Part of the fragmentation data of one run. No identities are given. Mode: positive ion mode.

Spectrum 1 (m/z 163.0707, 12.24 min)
strong (>30%): 105.034
medium (5-30%): 151.026 140.018 131.049 117.979

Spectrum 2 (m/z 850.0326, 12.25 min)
strong (>30%): 807.999
medium (5-30%): 850.042 809.988 809.008 675.990 672.425 655.978 563.970 512.316 413.781 299.926
weak (<5%): 736.088 693.315 604.540 565.022 499.792 467.831 436.946 359.936 210.917 183.101 114.013

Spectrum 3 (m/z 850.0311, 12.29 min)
strong (>30%): 808.002
medium (5-30%): 809.992 808.999 807.919 720.556 698.594 693.985 689.936 675.983 583.975 497.708 462.005 451.965 431.949 368.985 348.933 297.927 248.910 247.931 246.930 232.921 208.927

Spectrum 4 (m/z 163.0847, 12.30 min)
strong (>30%): 105.034
medium (5-30%): 133.979

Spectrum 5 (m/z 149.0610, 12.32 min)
strong (>30%): 149.060
medium (5-30%): 105.034
weak (<5%): 145.982 131.937 131.923 122.023 74.979

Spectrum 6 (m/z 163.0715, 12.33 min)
strong (>30%): 163.075 105.033
medium (5-30%): 139.004 115.056
weak (<5%): 159.967 127.038 113.960 91.053

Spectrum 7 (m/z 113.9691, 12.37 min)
strong (>30%): 100.941 90.947
medium (5-30%): 109.011 108.961 100.026 91.949

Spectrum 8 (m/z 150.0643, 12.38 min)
strong (>30%): 150.063 105.033
medium (5-30%): 145.980 132.003 126.924 122.072 106.043 99.007 89.057 78.039

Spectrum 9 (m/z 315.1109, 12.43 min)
strong (>30%): 149.060
medium (5-30%): 150.063 105.032
weak (<5%): 215.019 214.758 194.917

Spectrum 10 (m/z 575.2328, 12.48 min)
strong (>30%): 365.136 337.105 261.113
medium (5-30%): 529.866 478.994 447.841 442.775 432.790 405.725 385.034 381.810 375.063 366.137 366.085 338.107 298.092 283.026 281.036 268.804 233.081 164.987 163.079

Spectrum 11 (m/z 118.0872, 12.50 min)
strong (>30%): 118.088
medium (5-30%): 115.981 96.012 76.933

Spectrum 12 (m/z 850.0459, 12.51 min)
strong (>30%): 807.999
medium (5-30%): 850.046 809.000 675.993 563.967 411.941
weak (<5%): 760.126 743.473 708.782 703.688 692.733 543.969 503.492 474.055 451.961 406.018 337.110 322.936 245.925 193.997 149.046 139.995

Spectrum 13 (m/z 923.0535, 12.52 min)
strong (>30%): 789.989 677.975 565.964
medium (5-30%): 790.991 678.980 675.987 657.970 566.952 563.970 545.958 543.961 453.948 451.956 433.945 321.930 319.932 299.928 250.912 248.919 247.932 245.940 229.922

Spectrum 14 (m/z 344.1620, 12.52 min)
strong (>30%): 163.076 105.033
medium (5-30%): 327.083 164.080
weak (<5%): 342.274 333.245 325.222 320.753 318.882 306.982 292.136 288.833 283.031 244.853 238.760 219.869 212.988 202.999 181.016 171.118 162.934 149.042

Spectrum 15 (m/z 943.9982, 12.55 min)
strong (>30%): 943.994
medium (5-30%): 921.998 869.445 854.786 824.280 813.526 773.917 740.909 731.845 724.337 724.241 692.299 659.817 500.830 486.686 467.954 433.052 377.861 347.422 267.994 215.124 105.031

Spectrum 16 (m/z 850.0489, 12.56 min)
strong (>30%): 850.049 808.002
medium (5-30%): 809.007 785.902 760.876 754.506 753.599 695.970 693.987 675.992 563.974 447.767 388.954 337.103 173.992 116.032
weak (<5%): 655.980 635.977 575.260 543.877 431.948 320.910

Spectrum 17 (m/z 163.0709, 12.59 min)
strong (>30%): 106.036 105.035
medium (5-30%): 139.981 117.979 110.963 105.091

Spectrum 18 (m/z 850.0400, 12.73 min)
strong (>30%): 807.995
medium (5-30%): 850.046 809.009 754.871 676.975 675.978 563.965 543.962 340.948
weak (<5%): 810.015 751.906 695.973 694.998 673.700 671.799 552.007 432.825 424.463 342.946 236.955 215.976 176.992

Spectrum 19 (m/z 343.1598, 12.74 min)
strong (>30%): 163.075
medium (5-30%): 165.080 164.078 105.032
weak (<5%): 341.267 337.267 318.872 308.884 308.801 299.841 287.156 285.067 284.035 283.025 267.014 259.047 206.843 123.042 106.037 105.093 83.049 77.037

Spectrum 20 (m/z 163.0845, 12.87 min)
strong (>30%): 105.032
medium (5-30%): 151.063 150.964 118.982 117.055 106.042 95.050

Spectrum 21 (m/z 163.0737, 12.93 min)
strong (>30%): 163.075 105.033
medium (5-30%): 139.985 106.041
weak (<5%): 153.978 131.975 120.975 109.028 101.062 95.049 84.043 83.050

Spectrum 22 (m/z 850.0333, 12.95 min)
strong (>30%): 850.040 808.000 675.981
medium (5-30%): 838.369 824.489 809.004 807.937 727.412 701.323 694.019 692.938 624.103 614.374 468.001 450.707 345.393 339.956 319.933 250.930 248.915 233.071 225.012

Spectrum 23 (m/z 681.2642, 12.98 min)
strong (>30%): 365.135 337.106
medium (5-30%): 366.140 338.108 337.051
weak (<5%): 597.944 597.016 594.856 581.248 570.374 515.884 484.909 477.910 474.488 467.736 394.749 365.080 317.936 285.064 223.038 209.027

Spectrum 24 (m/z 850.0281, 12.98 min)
strong (>30%): 808.002
medium (5-30%): 850.030 809.003 787.952 776.687 675.982 607.786 544.983 543.975 460.508 245.932
weak (<5%): 799.502 734.510 655.958 618.965 583.981 483.945 481.840 453.018 377.193 361.725 329.975

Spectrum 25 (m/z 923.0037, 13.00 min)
strong (>30%): 923.013 789.992 677.976
medium (5-30%): 790.994 678.970 657.969 565.963 453.948 433.941 431.946 342.919 341.936 321.930 319.935 299.930 250.913 247.933 245.937
weak (<5%): 566.946 545.959 229.923 175.987

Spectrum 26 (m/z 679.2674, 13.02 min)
strong (>30%): 365.134 337.107
medium (5-30%): 427.281 366.142
weak (<5%): 657.964 637.356 585.951 577.555 502.184 497.154 465.932 460.452 450.721 392.857 378.974 367.141 365.997 338.121 338.100 338.070 308.889 255.789

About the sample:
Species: Homo sapiens
Mass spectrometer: maXis
Material: feces
Project: Danone fermentation study
